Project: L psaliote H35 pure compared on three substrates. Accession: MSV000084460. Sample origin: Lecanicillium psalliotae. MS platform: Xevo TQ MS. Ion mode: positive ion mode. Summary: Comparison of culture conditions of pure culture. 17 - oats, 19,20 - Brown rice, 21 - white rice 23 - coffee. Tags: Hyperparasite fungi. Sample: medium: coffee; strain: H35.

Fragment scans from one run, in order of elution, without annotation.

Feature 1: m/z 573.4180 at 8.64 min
199.0779 : 0.31, 238.1069 : 0.59, 265.1614 : 0.31, 275.0645 : 0.34, 277.1667 : 0.57, 293.1587 : 0.27, 295.1626 : 0.31, 312.1316 : 0.26
318.7917 : 0.44, 377.3254 : 0.56, 378.3255 : 0.44, 382.7425 : 0.30, 384.1085 : 0.25, 396.2307 : 0.36, 433.2408 : 0.29, 441.7408 : 0.28
442.1057 : 0.27, 445.2734 : 0.31, 447.2546 : 0.51, 449.2543 : 0.47, 449.2736 : 0.77, 455.2043 : 0.49, 476.1679 : 0.54, 492.2048 : 0.25
518.1068 : 0.28, 531.3071 : 1.00, 531.3256 : 0.27, 555.3712 : 0.90

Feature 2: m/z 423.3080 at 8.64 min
193.0197 : 0.20, 203.1049 : 0.22, 204.1110 : 0.23, 204.8808 : 0.42, 205.0132 : 0.18, 227.9721 : 0.17, 232.8257 : 0.72, 255.3151 : 0.28
282.2287 : 0.16, 283.1749 : 0.22, 288.8014 : 0.24, 291.2232 : 0.30, 298.1951 : 1.00, 298.8077 : 0.16, 303.2118 : 0.22, 312.8393 : 0.26
314.2068 : 0.21, 315.8205 : 0.27, 322.9243 : 0.19, 324.8437 : 0.18, 335.1765 : 0.25, 338.2124 : 0.28, 341.2255 : 0.22, 342.8401 : 0.24
343.9032 : 0.19, 361.1527 : 0.18, 385.0748 : 0.19, 385.8557 : 0.18

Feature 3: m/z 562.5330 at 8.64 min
188.0704 : 0.20, 230.1015 : 0.35, 254.8415 : 0.24, 300.0682 : 0.20, 320.8900 : 0.25, 328.1051 : 0.20, 332.8355 : 0.38, 338.9886 : 0.21
339.0457 : 0.26, 346.8336 : 0.19, 369.4254 : 0.58, 378.1004 : 0.19, 385.1629 : 0.27, 407.4694 : 0.19, 437.5329 : 0.21, 439.8133 : 0.19
441.8002 : 0.62, 442.9226 : 0.19, 452.7861 : 0.28, 483.2198 : 0.24, 487.2581 : 0.20, 488.2359 : 0.31, 488.2761 : 1.00, 490.2940 : 0.25
508.2837 : 0.21, 521.1957 : 0.26, 544.2992 : 0.31, 546.3099 : 0.23

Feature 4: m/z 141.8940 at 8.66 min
60.9868 : 0.25, 78.9933 : 0.04, 98.9604 : 0.04, 99.9609 : 0.02, 100.9581 : 0.09, 101.9575 : 0.01, 102.0140 : 1.00, 102.9567 : 0.02
103.9566 : 0.34, 115.0536 : 0.02, 119.8922 : 0.02, 120.0244 : 0.07, 127.0527 : 0.02

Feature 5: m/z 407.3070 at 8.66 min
229.0971 : 0.08, 235.1474 : 0.08, 250.1694 : 0.17, 253.9073 : 0.10, 266.2006 : 0.10, 275.3167 : 0.10, 276.8724 : 0.08, 277.1970 : 0.11
281.2063 : 0.16, 284.1718 : 0.08, 297.1625 : 0.11, 319.2020 : 0.08, 324.8045 : 0.14, 325.1901 : 0.17, 326.8001 : 0.07, 327.2099 : 1.00
328.2156 : 0.10, 336.1528 : 0.13, 343.1874 : 0.12, 345.2216 : 0.15, 350.8287 : 0.10, 366.2119 : 0.09, 368.2360 : 0.82, 368.3344 : 0.09
369.2351 : 0.14, 375.3081 : 0.19, 376.3138 : 0.08, 389.2043 : 0.16

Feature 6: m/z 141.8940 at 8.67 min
60.9866 : 0.16, 99.9629 : 0.02, 100.9561 : 0.03, 102.0134 : 1.00, 103.0129 : 0.04, 103.9534 : 0.10, 115.0493 : 0.02, 120.0235 : 0.12
129.0690 : 0.01

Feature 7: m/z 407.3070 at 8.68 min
197.1319 : 0.07, 209.0783 : 0.07, 226.8290 : 0.07, 235.1501 : 0.09, 250.1659 : 0.07, 250.8028 : 0.09, 280.8172 : 0.06, 281.2169 : 0.07
284.1797 : 0.15, 286.3345 : 0.09, 301.8239 : 0.07, 319.1943 : 0.07, 324.8069 : 0.19, 325.1581 : 0.07, 325.2057 : 0.09, 327.2103 : 1.00
328.2048 : 0.15, 328.2234 : 0.16, 328.3017 : 0.11, 345.2211 : 0.13, 349.0685 : 0.11, 350.8263 : 0.08, 367.0526 : 0.18, 368.2380 : 0.96
368.2685 : 0.27, 369.2387 : 0.38, 375.3040 : 0.43, 376.3066 : 0.12

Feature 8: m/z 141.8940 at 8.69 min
60.9868 : 0.29, 62.9254 : 0.02, 78.9942 : 0.01, 79.0014 : 0.01, 91.0519 : 0.02, 100.9579 : 0.06, 102.0130 : 1.00, 102.9554 : 0.01
103.0183 : 0.03, 103.9562 : 0.17, 104.9540 : 0.03, 115.0560 : 0.03, 117.0709 : 0.03, 120.0209 : 0.05, 121.9683 : 0.03

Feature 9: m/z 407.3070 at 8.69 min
182.0266 : 0.14, 195.1168 : 0.05, 216.8405 : 0.04, 237.1665 : 0.06, 247.2098 : 0.04, 267.8346 : 0.04, 269.1333 : 0.05, 279.3150 : 0.11
280.3362 : 0.04, 284.1781 : 0.18, 291.2172 : 0.04, 295.1985 : 0.05, 297.1613 : 0.06, 321.2216 : 0.10, 324.8059 : 0.14, 325.1962 : 0.14
326.8084 : 0.10, 326.8490 : 0.04, 327.2091 : 0.96, 328.2125 : 0.16, 345.2226 : 0.13, 349.2904 : 0.04, 351.2232 : 0.05, 360.8264 : 0.04
368.2387 : 1.00, 368.2580 : 0.34, 369.2395 : 0.05, 375.3017 : 0.12

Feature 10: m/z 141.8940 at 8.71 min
60.9863 : 0.24, 78.0360 : 0.02, 99.9587 : 0.02, 100.9624 : 0.05, 102.0130 : 1.00, 102.0578 : 0.02, 103.0182 : 0.02, 103.9554 : 0.10
120.0205 : 0.02

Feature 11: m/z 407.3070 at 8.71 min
144.0949 : 0.05, 227.0957 : 0.05, 229.0992 : 0.08, 252.1581 : 0.05, 254.0972 : 0.04, 257.1573 : 0.04, 258.8490 : 0.04, 279.8079 : 0.07
281.1837 : 0.07, 285.1888 : 0.05, 297.1605 : 0.06, 307.2135 : 0.06, 324.8139 : 0.11, 325.1873 : 0.12, 327.2105 : 0.72, 328.2133 : 0.14
345.2236 : 0.23, 360.1118 : 0.04, 367.2144 : 0.04, 368.2394 : 1.00, 368.2707 : 0.04, 369.2289 : 0.05, 369.2476 : 0.04, 370.2345 : 0.04
375.3049 : 0.14, 386.2424 : 0.07, 389.2856 : 0.07, 391.3037 : 0.04

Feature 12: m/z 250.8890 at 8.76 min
105.0673 : 0.30, 135.1195 : 0.30, 141.0701 : 0.30, 144.9226 : 0.36, 144.9517 : 0.31, 155.9236 : 0.39, 156.0986 : 1.00, 166.9120 : 0.30
181.0939 : 0.43, 183.1082 : 0.37, 183.9333 : 0.33, 184.0485 : 0.27, 190.9033 : 0.83, 192.9825 : 0.54, 194.9140 : 0.43, 195.1135 : 0.86
201.9881 : 0.31, 204.9509 : 0.30, 208.9199 : 0.41, 210.9973 : 0.37, 213.0177 : 0.32, 213.8961 : 0.28, 217.9863 : 0.40, 223.1417 : 0.86
225.1617 : 0.46, 229.9463 : 0.28, 232.9782 : 0.35, 236.1561 : 0.33

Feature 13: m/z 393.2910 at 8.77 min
141.9539 : 0.13, 199.1062 : 0.06, 209.1283 : 0.07, 215.1842 : 0.08, 240.0952 : 0.06, 241.1601 : 0.10, 253.1525 : 0.07, 254.1760 : 0.06
254.8631 : 0.16, 261.8400 : 0.13, 265.2110 : 0.09, 267.1731 : 0.28, 268.1768 : 1.00, 268.1940 : 0.20, 269.1698 : 0.07, 269.1824 : 0.18
269.1993 : 0.12, 276.8791 : 0.15, 295.8330 : 0.07, 311.1700 : 0.10, 313.2007 : 0.20, 322.2443 : 0.10, 340.1119 : 0.09, 349.0621 : 0.06
349.1930 : 0.10, 350.8849 : 0.07, 351.1316 : 0.06, 361.2991 : 0.08

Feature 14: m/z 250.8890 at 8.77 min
109.0642 : 0.11, 128.9036 : 0.11, 133.0082 : 0.14, 140.9503 : 0.14, 142.9072 : 0.36, 155.0845 : 0.22, 157.1079 : 0.30, 160.9592 : 0.24
161.9084 : 1.00, 163.0576 : 0.25, 167.9285 : 0.19, 169.9095 : 0.15, 170.8856 : 0.12, 170.9915 : 0.22, 173.1017 : 0.13, 175.1354 : 0.16
179.9672 : 0.12, 181.9276 : 0.29, 185.9396 : 0.27, 192.9739 : 0.13, 193.0766 : 0.15, 195.1071 : 0.23, 204.9457 : 0.25, 208.9139 : 0.17
210.0352 : 0.36, 211.0844 : 0.12, 213.0045 : 0.13, 248.8770 : 0.22

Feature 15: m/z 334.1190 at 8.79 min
70.0427 : 0.27, 128.8718 : 0.35, 139.8648 : 0.39, 159.0159 : 0.23, 161.9201 : 0.46, 172.8613 : 0.57, 187.9193 : 0.21, 188.8533 : 0.27
190.8656 : 0.27, 212.9681 : 0.31, 215.8665 : 0.33, 217.8586 : 1.00, 218.8605 : 0.48, 223.1769 : 0.32, 224.8735 : 0.22, 240.8917 : 0.23
251.9642 : 0.29, 252.0756 : 0.25, 252.8274 : 0.42, 253.8384 : 0.44, 253.8749 : 0.54, 276.8852 : 0.21, 276.9726 : 0.59, 277.9778 : 0.21
292.1379 : 0.22, 294.8880 : 0.25, 303.1686 : 0.29, 329.9372 : 0.24

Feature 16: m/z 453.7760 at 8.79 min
146.0062 : 0.12, 266.7875 : 0.13, 270.8861 : 0.17, 280.9138 : 0.09, 304.1431 : 0.18, 312.8219 : 0.16, 316.3789 : 0.09, 322.8856 : 0.13
323.8642 : 0.14, 324.1424 : 0.11, 342.9790 : 0.11, 347.9799 : 0.13, 350.8828 : 0.15, 350.8998 : 0.09, 352.8856 : 0.09, 356.0971 : 0.09
371.1139 : 0.16, 371.9893 : 0.15, 378.9563 : 0.14, 395.8747 : 0.17, 409.1497 : 0.09, 413.2386 : 0.11, 413.2658 : 1.00, 413.3879 : 0.23
414.2693 : 0.29, 415.1235 : 0.13, 436.4487 : 0.12, 439.1321 : 0.11

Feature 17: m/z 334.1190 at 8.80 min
166.8452 : 0.14, 172.8618 : 1.00, 189.8943 : 0.12, 215.8632 : 0.32, 217.8623 : 0.38, 218.8521 : 0.14, 221.9386 : 0.12, 224.0571 : 0.12
225.8819 : 0.15, 227.1277 : 0.42, 235.9219 : 0.16, 235.9419 : 0.16, 235.9693 : 0.20, 243.9965 : 0.19, 248.8912 : 0.16, 251.0019 : 0.20
251.9868 : 0.19, 252.8335 : 0.27, 253.8384 : 0.29, 253.9414 : 0.19, 254.8909 : 0.15, 255.8249 : 0.32, 258.8708 : 0.19, 275.9587 : 0.15
276.9680 : 0.86, 278.8888 : 0.14, 295.0370 : 0.15, 305.0232 : 0.13

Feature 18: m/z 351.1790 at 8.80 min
135.1094 : 0.20, 141.9714 : 0.26, 168.8645 : 0.17, 194.0786 : 0.46, 222.8443 : 0.45, 248.9399 : 0.17, 252.8752 : 0.17, 254.8668 : 1.00
267.9623 : 0.23, 268.9870 : 0.23, 269.1320 : 0.15, 271.1496 : 0.23, 283.0724 : 0.17, 283.8887 : 0.17, 288.8846 : 0.22, 289.8073 : 0.17
292.9241 : 0.26, 294.8889 : 0.18, 309.1184 : 0.27, 309.1588 : 0.26, 310.0815 : 0.18, 310.1597 : 0.17, 310.9352 : 0.18, 311.0597 : 0.26
311.9868 : 0.20, 312.3303 : 0.24, 330.2242 : 0.16, 335.1641 : 0.25

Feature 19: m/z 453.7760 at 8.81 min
97.0648 : 0.18, 215.9499 : 0.10, 248.8368 : 0.11, 252.9376 : 0.49, 278.8235 : 0.13, 281.8670 : 0.10, 286.7550 : 0.10, 290.2516 : 0.09
292.8438 : 0.13, 308.8277 : 0.13, 329.7955 : 0.10, 348.9860 : 0.34, 350.8819 : 0.25, 351.8681 : 0.10, 354.7827 : 0.10, 356.7809 : 0.15
366.2355 : 0.10, 369.8669 : 0.11, 370.0836 : 0.09, 373.7723 : 0.14, 380.8902 : 0.11, 393.1678 : 0.12, 394.9507 : 0.09, 395.8716 : 0.25
413.2675 : 1.00, 413.3743 : 0.50, 414.2685 : 0.45, 414.3847 : 0.09

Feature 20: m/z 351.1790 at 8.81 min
162.8799 : 0.17, 170.0087 : 0.19, 194.0787 : 0.73, 201.9808 : 0.29, 210.7989 : 0.16, 212.8359 : 0.14, 223.9400 : 0.15, 224.8838 : 0.15
226.8575 : 0.17, 231.8677 : 0.17, 233.8736 : 0.31, 242.8348 : 0.15, 246.8438 : 0.17, 249.8487 : 0.21, 254.8712 : 1.00, 266.8873 : 0.28
269.1319 : 0.21, 271.7926 : 0.20, 283.3332 : 0.14, 292.9123 : 0.17, 292.9262 : 0.34, 292.9416 : 0.27, 293.8784 : 0.17, 294.8792 : 0.25
310.9343 : 0.15, 311.0546 : 0.43, 311.1559 : 0.23, 312.9393 : 0.20

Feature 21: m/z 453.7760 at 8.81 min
162.9564 : 0.13, 281.8201 : 0.28, 290.3645 : 0.14, 291.8349 : 0.19, 293.3209 : 0.12, 297.3360 : 0.11, 302.1381 : 0.12, 315.3268 : 0.14
318.7961 : 0.12, 321.8962 : 0.11, 322.8711 : 0.11, 323.2951 : 0.15, 330.3591 : 0.11, 334.8369 : 0.23, 337.0027 : 0.17, 355.0948 : 0.11
356.7849 : 0.10, 370.9792 : 0.15, 377.7642 : 0.11, 378.8062 : 0.11, 382.0064 : 0.13, 395.8838 : 0.16, 411.8710 : 0.12, 413.2642 : 1.00
413.3653 : 0.43, 414.2557 : 0.20, 414.2741 : 0.12, 415.2699 : 0.19

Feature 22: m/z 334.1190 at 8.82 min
170.8663 : 0.33, 172.8604 : 0.73, 172.9321 : 0.15, 180.8637 : 0.16, 204.9529 : 0.15, 210.9604 : 0.20, 213.8666 : 0.22, 217.8554 : 0.29
217.8668 : 0.31, 224.8714 : 0.16, 226.8738 : 0.19, 232.8764 : 0.22, 235.8686 : 0.14, 235.9389 : 0.35, 238.0617 : 0.16, 240.8931 : 0.16
251.0200 : 0.24, 251.0697 : 0.22, 252.9407 : 0.42, 253.0807 : 0.37, 253.8574 : 0.30, 254.8903 : 0.16, 258.9691 : 0.20, 259.8864 : 0.14
260.8949 : 0.21, 275.9689 : 0.17, 276.9670 : 1.00, 291.8823 : 0.28

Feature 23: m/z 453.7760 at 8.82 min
145.0053 : 0.08, 199.8716 : 0.08, 201.8704 : 0.07, 263.8602 : 0.08, 277.3370 : 0.38, 289.7974 : 0.07, 302.2990 : 0.07, 304.8166 : 0.08
314.2907 : 0.07, 315.1476 : 0.10, 321.1862 : 0.11, 322.3533 : 0.09, 326.9838 : 0.09, 330.8558 : 0.15, 337.2910 : 0.12, 350.8786 : 0.20
352.7920 : 0.14, 365.8820 : 0.11, 375.3086 : 0.07, 409.2783 : 0.07, 413.2667 : 1.00, 413.4220 : 0.19, 414.2692 : 0.17, 414.2937 : 0.13
415.1284 : 0.17, 420.8220 : 0.12, 422.1397 : 0.16, 440.1213 : 0.10

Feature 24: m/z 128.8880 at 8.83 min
54.8955 : 0.36, 70.9373 : 1.00, 119.1297 : 0.54

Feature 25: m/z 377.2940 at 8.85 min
123.1153 : 0.33, 124.0233 : 0.29, 157.1009 : 0.20, 182.1080 : 0.19, 194.0784 : 0.18, 195.1252 : 0.29, 213.8291 : 0.16, 223.1502 : 0.18
226.1849 : 0.25, 237.0640 : 0.18, 251.1810 : 0.26, 252.1927 : 0.20, 252.8198 : 0.57, 263.8518 : 0.40, 281.3486 : 0.25, 292.8388 : 0.31
293.2252 : 0.18, 298.9525 : 0.21, 304.7311 : 0.30, 321.0571 : 0.31, 330.8102 : 0.18, 333.1544 : 0.21, 335.1663 : 1.00, 336.1311 : 0.17
337.1934 : 0.21, 340.2389 : 0.67, 369.7619 : 0.21, 373.6750 : 0.23

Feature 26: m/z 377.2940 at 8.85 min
109.0969 : 0.36, 158.1007 : 0.16, 181.1010 : 0.19, 194.0815 : 0.30, 209.1319 : 0.19, 215.9690 : 0.16, 249.8966 : 0.40, 251.1657 : 0.26
252.1869 : 0.35, 253.1929 : 0.38, 277.8871 : 0.18, 278.1155 : 0.18, 281.2068 : 0.58, 292.9183 : 0.21, 294.8957 : 0.19, 310.9238 : 0.27
321.0602 : 0.49, 333.1471 : 0.26, 335.1692 : 1.00, 335.2779 : 0.18, 336.0435 : 0.20, 336.1671 : 0.27, 336.1817 : 0.23, 337.1762 : 0.25
339.0638 : 0.24, 340.2450 : 0.57, 341.2595 : 0.36, 361.2863 : 0.17

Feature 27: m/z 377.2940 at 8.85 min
208.8939 : 0.10, 211.8346 : 0.12, 213.1618 : 0.11, 237.1707 : 0.21, 249.8906 : 0.18, 251.0285 : 0.08, 251.1852 : 0.18, 252.1891 : 0.18
260.3131 : 0.09, 275.1620 : 0.16, 277.8928 : 0.17, 288.9598 : 0.10, 290.1094 : 0.20, 291.2145 : 0.18, 291.8348 : 0.12, 292.9179 : 0.12
294.8643 : 0.13, 297.1709 : 0.12, 299.1897 : 0.29, 301.8570 : 0.11, 321.0599 : 0.17, 321.8765 : 0.27, 335.1701 : 1.00, 335.3597 : 0.14
336.1803 : 0.16, 337.1825 : 0.23, 338.8662 : 0.19, 340.2437 : 0.64

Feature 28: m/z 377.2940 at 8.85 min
109.9847 : 0.31, 196.1186 : 0.35, 199.1436 : 0.39, 235.8140 : 0.25, 245.1335 : 0.25, 246.9671 : 0.42, 249.8302 : 0.32, 250.8589 : 0.36
251.1773 : 0.52, 260.9042 : 0.36, 265.9313 : 0.35, 266.0999 : 0.25, 292.8488 : 0.47, 292.9216 : 0.30, 307.2451 : 0.33, 319.8282 : 0.33
321.0648 : 0.34, 321.8763 : 0.38, 333.1554 : 0.72, 335.1639 : 1.00, 336.1702 : 0.56, 339.0531 : 0.32, 340.2259 : 0.30, 340.2455 : 0.53
340.2669 : 0.29, 344.1656 : 0.47, 357.2722 : 0.25, 358.2447 : 0.25

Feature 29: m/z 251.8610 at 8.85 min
66.9385 : 0.65, 100.9432 : 1.00, 144.9595 : 0.82, 157.0053 : 0.65, 161.1583 : 0.56, 167.0571 : 0.58, 170.0058 : 0.85, 181.9570 : 0.72
195.0561 : 0.97, 205.8534 : 0.58, 210.1700 : 0.90, 210.9898 : 0.69, 211.0626 : 0.58, 225.1022 : 0.76, 233.0795 : 0.54, 236.9202 : 0.57

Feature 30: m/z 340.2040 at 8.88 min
156.8609 : 0.27, 160.9886 : 0.23, 170.8858 : 0.14, 171.1145 : 0.13, 172.8739 : 0.15, 184.8627 : 0.12, 204.9521 : 0.14, 205.9217 : 0.20
213.8628 : 0.53, 213.8834 : 0.35, 218.8261 : 0.18, 230.8722 : 0.13, 231.8680 : 0.14, 240.8820 : 0.36, 242.8834 : 0.16, 258.8633 : 0.16
259.8687 : 0.17, 262.8885 : 0.14, 279.1733 : 0.17, 280.2614 : 0.27, 299.0451 : 0.20, 299.9047 : 0.20, 301.0690 : 1.00, 301.0866 : 0.18
301.1069 : 0.13, 303.0185 : 0.24, 303.1433 : 0.16, 303.9613 : 0.47

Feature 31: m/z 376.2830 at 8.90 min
137.0592 : 0.17, 155.8874 : 0.45, 158.0181 : 0.28, 165.1670 : 0.19, 196.1577 : 0.20, 199.1447 : 0.26, 204.0074 : 0.21, 226.1683 : 0.25
239.8590 : 0.23, 245.1654 : 0.24, 250.1724 : 0.40, 251.1723 : 0.31, 251.1874 : 0.34, 269.2190 : 0.23, 282.8982 : 0.21, 292.9247 : 0.23
293.2247 : 0.20, 294.8973 : 0.23, 296.8893 : 0.18, 297.1339 : 0.22, 306.1220 : 0.25, 326.0930 : 0.27, 332.1451 : 0.23, 333.1627 : 0.18
334.1585 : 1.00, 335.1359 : 0.27, 335.1678 : 0.43, 336.1707 : 0.52

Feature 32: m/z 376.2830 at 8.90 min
95.9655 : 0.17, 141.0727 : 0.21, 155.9909 : 0.17, 160.1296 : 0.28, 208.0223 : 0.21, 211.1479 : 0.21, 220.0410 : 0.30, 226.1737 : 0.26
237.0593 : 0.33, 251.1862 : 1.00, 253.1947 : 0.19, 268.0318 : 0.29, 274.8275 : 0.24, 277.8855 : 0.20, 287.0691 : 0.17, 294.8997 : 0.26
297.1590 : 0.32, 298.0592 : 0.17, 317.8593 : 0.24, 321.0527 : 0.54, 332.1375 : 0.31, 333.1461 : 0.43, 334.1443 : 0.31, 334.1613 : 0.53
335.1593 : 0.97, 335.1742 : 0.96, 337.1793 : 0.31, 361.2867 : 0.24

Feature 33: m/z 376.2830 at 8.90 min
134.9863 : 0.12, 157.1004 : 0.15, 211.1382 : 0.13, 215.0442 : 0.15, 226.1642 : 0.28, 228.1853 : 0.18, 237.8894 : 0.15, 250.1652 : 0.30
251.1746 : 0.39, 251.9335 : 0.14, 252.1928 : 0.14, 253.1848 : 0.16, 253.2003 : 0.29, 277.0823 : 0.18, 290.0909 : 0.19, 292.8481 : 0.15
292.9214 : 0.14, 293.2326 : 0.23, 295.1363 : 0.20, 295.1593 : 0.16, 328.1231 : 0.31, 333.1457 : 0.35, 334.1552 : 0.89, 335.1414 : 0.18
335.1660 : 1.00, 336.1754 : 0.68, 340.0349 : 0.20, 340.2470 : 0.20

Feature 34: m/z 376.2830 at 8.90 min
162.0123 : 0.21, 226.0700 : 0.29, 232.0105 : 0.18, 238.0653 : 0.31, 241.0671 : 0.36, 250.1708 : 0.22, 251.1850 : 0.65, 252.0680 : 0.45
252.0819 : 0.26, 277.0892 : 0.30, 280.7840 : 0.31, 289.8714 : 0.31, 291.8583 : 0.22, 293.2236 : 0.31, 293.8293 : 0.18, 297.2432 : 0.39
309.8167 : 0.19, 317.8675 : 0.19, 317.9127 : 0.27, 318.9685 : 0.20, 323.8099 : 0.21, 332.1465 : 0.30, 333.1526 : 0.52, 334.1591 : 1.00
334.9027 : 0.19, 335.1721 : 0.92, 336.1719 : 0.54, 339.0695 : 0.43

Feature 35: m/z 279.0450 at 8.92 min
201.0451 : 1.00, 202.0523 : 0.10, 237.0596 : 0.07

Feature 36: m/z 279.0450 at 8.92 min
201.0472 : 1.00, 202.0468 : 0.17, 237.0522 : 0.06
